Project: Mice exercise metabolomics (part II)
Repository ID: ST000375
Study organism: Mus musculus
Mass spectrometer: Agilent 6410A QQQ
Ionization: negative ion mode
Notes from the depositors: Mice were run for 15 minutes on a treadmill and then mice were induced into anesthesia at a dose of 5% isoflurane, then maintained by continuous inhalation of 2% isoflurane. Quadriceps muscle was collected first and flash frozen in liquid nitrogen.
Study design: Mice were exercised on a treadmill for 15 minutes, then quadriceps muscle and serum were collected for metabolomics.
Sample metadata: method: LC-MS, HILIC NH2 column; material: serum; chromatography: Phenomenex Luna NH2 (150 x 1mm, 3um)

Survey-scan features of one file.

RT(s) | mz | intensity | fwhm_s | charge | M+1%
1901 | 311.912 | 8.1e2 | 36 | - | -
1901 | 330.980 | 8.0e2 | 15 | - | -
1902 | 326.032 | 1.1e3 | 51 | - | -
1902 | 275.108 | 7.7e2 | 15 | - | -
1903 | 275.110 | 8.7e2 | 50 | - | -
1903 | 288.069 | 7.9e2 | 20 | - | -
1903 | 211.936 | 7.8e2 | 12 | - | -
1904 | 257.929 | 9.3e2 | 47 | - | -
1904 | 195.039 | 8.8e2 | 10 | - | -
1904 | 365.034 | 8.3e2 | 20 | - | -
1906 | 250.987 | 9.6e2 | 9 | - | -
1906 | 250.043 | 8.1e2 | 29 | - | -
1906 | 341.035 | 7.8e2 | 24 | - | -
1908 | 248.050 | 1.9e3 | 13 | - | -
1908 | 263.060 | 1.6e3 | 33 | - | -
1908 | 271.161 | 7.9e2 | 44 | - | -
1909 | 177.046 | 1.4e3 | 19 | - | -
1909 | 230.994 | 9.0e2 | 14 | - | -
1910 | 134.897 | 2.2e3 | 175 | - | -
1910 | 209.074 | 1.3e3 | 12 | - | -
1911 | 235.186 | 1.5e3 | 42 | - | -
1911 | 199.173 | 9.3e2 | 7 | - | -
1911 | 262.069 | 9.0e2 | 55 | - | -
1911 | 286.104 | 8.7e2 | 10 | - | -
1911 | 330.084 | 8.3e2 | 14 | - | -
1911 | 196.905 | 7.3e2 | 6 | - | -
1912 | 345.092 | 1.2e3 | 28 | - | -
1912 | 364.893 | 1.2e3 | 45 | - | -
1912 | 327.022 | 9.8e2 | 33 | - | -
1912 | 388.135 | 7.5e2 | 49 | - | -
1913 | 325.021 | 1.9e3 | 9 | - | -
1913 | 195.814 | 1.8e3 | 102 | - | -
1913 | 341.039 | 7.9e2 | 37 | - | -
1913 | 211.938 | 7.9e2 | 12 | - | -
1913 | 275.113 | 7.7e2 | 7 | - | -
1915 | 234.929 | 1.8e3 | 22 | - | -
1915 | 241.223 | 9.7e2 | 38 | - | -
1915 | 253.020 | 9.6e2 | 7 | - | -
1915 | 335.908 | 7.4e2 | 48 | - | -
1916 | 325.027 | 2.0e3 | 10 | - | -
